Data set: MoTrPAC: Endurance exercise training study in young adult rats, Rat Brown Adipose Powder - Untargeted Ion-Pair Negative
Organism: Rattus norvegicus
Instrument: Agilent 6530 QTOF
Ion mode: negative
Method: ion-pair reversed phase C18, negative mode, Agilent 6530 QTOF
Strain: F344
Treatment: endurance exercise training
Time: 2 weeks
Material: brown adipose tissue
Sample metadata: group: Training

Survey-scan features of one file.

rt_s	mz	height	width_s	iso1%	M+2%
145	645.169	2.0e3	7	-	-
146	118.929	5.3e3	15	-	-
146	430.078	4.6e3	12	43	50
146	487.090	3.6e3	10	-	-
146	416.017	3.6e3	9	-	-
146	303.943	3.4e3	20	-	-
146	472.123	3.1e3	12	-	-
146	625.201	3.0e3	10	-	-
146	523.059	2.7e3	13	-	-
146	385.048	2.5e3	12	-	-
146	134.048	2.4e3	6	-	-
146	574.093	2.1e3	12	-	-
146	519.041	2.1e3	7	-	-
147	487.131	8.6e3	11	22	-
147	546.041	4.7e3	18	28	-
147	390.051	3.4e3	22	-	-
147	554.128	3.3e3	13	-	-
147	472.127	3.2e3	13	-	-
147	200.057	2.8e3	12	-	-
147	647.170	2.1e3	6	-	-
147	385.947	2.0e3	23	-	-
147	303.083	2.0e3	14	-	-
148	325.065	9.8e3	15	24	-
148	388.052	7.6e3	25	-	-
148	452.083	7.4e3	26	22	-
148	552.059	3.9e3	25	-	-
148	628.043	3.3e3	21	-	-
148	382.982	3.1e3	7	-	-
148	412.069	2.5e3	22	-	-
148	516.988	2.3e3	5	-	-
148	133.924	2.2e3	15	-	-
149	401.051	5.2e3	8	-	-
149	441.006	4.8e3	8	-	-
149	423.032	4.0e3	6	-	-
149	305.023	3.1e3	15	-	-
149	494.072	3.0e3	14	-	-
149	407.068	2.7e3	9	-	-
149	458.929	2.5e3	10	-	-
149	588.026	2.4e3	10	-	-
150	287.162	4.1e3	21	-	-
150	505.034	2.7e3	5	-	-
150	570.054	2.2e3	9	-	-
150	206.011	2.0e3	8	-	-
151	299.006	1.1e4	20	-	-
151	538.997	3.9e3	14	-	-
151	340.995	3.5e3	16	-	-
151	638.971	2.8e3	14	-	-
151	429.950	2.4e3	14	-	-
152	158.939	9.0e3	29	-	-
152	398.982	7.3e3	16	-	-
152	374.993	6.5e3	12	-	-
152	249.979	3.5e3	17	-	-
152	435.964	2.9e3	14	-	-
152	529.924	2.7e3	14	-	-
152	656.950	2.5e3	14	-	-
153	474.968	7.0e3	17	-	-
153	456.996	4.5e3	18	-	-
153	558.960	2.9e3	15	-	-
153	658.941	2.6e3	13	-	-
153	494.938	2.4e3	15	-	-
153	387.027	2.4e3	16	-	-
153	378.904	2.3e3	15	-	-
153	632.957	2.2e3	11	-	-
153	592.939	2.1e3	19	-	-
154	381.009	8.5e3	16	19	-
154	480.985	6.8e3	16	-	-
154	556.971	6.0e3	14	29	-
154	422.998	4.8e3	14	-	-
154	463.012	4.8e3	16	-	-
154	498.983	4.3e3	16	26	-
154	400.978	3.3e3	19	-	-
154	476.963	3.2e3	16	-	-
154	505.002	2.9e3	13	-	-
154	440.970	2.7e3	8	-	-
154	296.901	2.5e3	17	-	-
154	318.976	2.4e3	22	-	-
154	511.951	2.3e3	14	-	-
154	396.875	2.1e3	17	-	-
154	640.961	2.1e3	12	-	-
155	598.957	3.4e3	12	37	-
155	580.986	3.1e3	13	-	-
155	267.935	2.6e3	23	-	-
155	492.948	2.6e3	13	-	-
155	621.001	2.3e3	10	-	-
155	510.935	2.3e3	14	-	-
155	545.014	2.3e3	12	-	-
155	554.873	2.1e3	12	-	-
156	216.854	9.7e3	96	-	-
156	217.854	3.0e3	58	-	-
156	562.985	2.8e3	12	-	-
156	365.920	2.4e3	18	-	-
156	223.020	2.1e3	14	-	-
157	616.929	2.5e3	9	-	-
157	452.910	2.5e3	17	-	-
157	447.921	2.4e3	16	-	-
157	518.951	2.4e3	11	-	-
157	368.923	2.2e3	13	-	-
158	392.965	5.9e3	24	-	-
158	394.962	2.7e3	27	-	-
158	534.920	2.4e3	18	-	-
158	440.960	2.4e3	20	-	-
158	218.007	2.4e3	13	-	-
158	412.935	2.2e3	17	-	-
158	314.872	2.2e3	14	-	-
159	316.979	6.0e3	21	-	-
159	482.982	2.7e3	17	-	-
159	376.919	2.4e3	14	-	-
160	276.941	3.8e3	14	-	-
160	358.946	3.6e3	15	-	-
160	189.957	2.4e3	14	-	-
161	370.916	2.0e3	14	-	-
163	404.125	2.3e3	5	-	-
171	440.122	2.8e3	4	-	-
172	805.986	8.0e3	4	-	-
172	965.999	6.1e3	4	-	-
172	1079.941	5.0e3	4	-	-
172	1035.937	4.8e3	4	-	-
172	955.972	4.4e3	5	-	-
172	1155.977	3.2e3	4	-	-
179	129.061	6.7e3	11	-	-
179	305.023	4.8e3	11	-	-
179	387.025	2.2e3	12	-	-
181	287.050	2.3e3	12	-	-
183	327.004	3.4e3	12	-	-
189	387.118	5.2e3	9	19	-
189	352.948	2.2e3	43	-	-
190	574.948	2.9e3	8	-	-
190	176.988	2.5e3	37	-	-
190	368.922	2.4e3	37	-	-
190	234.866	2.2e3	24	-	-
191	494.941	2.1e3	7	-	-
193	476.962	2.9e3	38	-	-
193	251.975	2.2e3	34	-	-
194	554.880	2.1e3	8	-	-
195	529.924	3.4e3	35	-	-
195	492.944	2.4e3	25	-	-
195	494.934	2.3e3	24	-	-
195	436.948	2.3e3	45	-	-
196	416.979	4.2e3	36	-	-
196	232.870	3.6e3	39	27	-
197	422.997	4.5e3	42	-	-
197	340.994	4.2e3	45	-	-
197	440.968	2.7e3	51	-	-
197	518.952	2.5e3	34	-	-
197	580.983	2.4e3	30	-	-
198	158.939	9.5e3	40	-	-
198	474.968	5.3e3	39	-	-
198	574.947	2.9e3	26	-	-
198	505.000	2.7e3	41	-	-
198	534.923	2.3e3	46	-	-
198	531.917	2.2e3	32	-	-
199	516.955	5.2e3	37	-	-
199	434.951	4.2e3	39	-	-
199	616.929	2.1e3	25	-	-
200	598.957	3.2e3	38	-	-
201	412.934	3.0e3	27	-	-
201	334.977	2.9e3	18	-	-
201	410.938	2.5e3	45	-	-
201	576.938	2.4e3	38	-	-
201	510.935	2.4e3	36	-	-
202	296.901	2.4e3	33	-	-
205	498.983	4.0e3	41	-	-
205	447.921	3.5e3	34	-	-
207	134.895	2.6e3	17	-	-
207	592.939	2.1e3	29	-	-
209	494.938	2.3e3	13	-	-
212	118.927	2.5e3	17	-	-
213	511.951	3.1e3	34	-	-
214	267.935	4.7e3	17	-	-
214	365.919	4.4e3	36	23	-
214	507.066	4.2e3	11	19	-
214	492.942	2.4e3	11	43	-
214	525.038	2.2e3	10	-	-
215	349.077	8.1e3	12	-	-
215	291.989	7.2e3	37	-	-
215	535.155	6.7e3	10	33	-
215	440.027	3.2e3	14	-	-
215	465.017	2.4e3	12	-	-
216	443.036	6.8e3	12	16	50
216	383.014	4.4e3	12	-	-
216	347.946	3.4e3	32	-	-
216	482.981	3.3e3	11	-	-
216	557.135	2.4e3	9	-	-
216	406.992	2.4e3	11	-	-
217	425.063	5.9e3	10	-	-
217	99.926	4.4e3	26	-	-
217	435.965	3.0e3	34	-	-
217	189.958	2.8e3	31	-	-
218	385.010	2.7e3	11	-	-
218	589.070	2.1e3	12	-	-
219	429.950	3.7e3	34	-	-
219	431.080	2.5e3	13	-	-
220	249.979	5.4e3	34	-	-
220	232.976	2.6e3	25	-	-
222	436.108	3.5e3	14	25	-
223	168.028	3.9e3	12	-	-
223	368.000	2.1e3	13	-	-
224	337.063	4.1e3	12	19	-
225	346.011	7.9e3	10	38	9
225	678.065	2.3e3	8	-	-
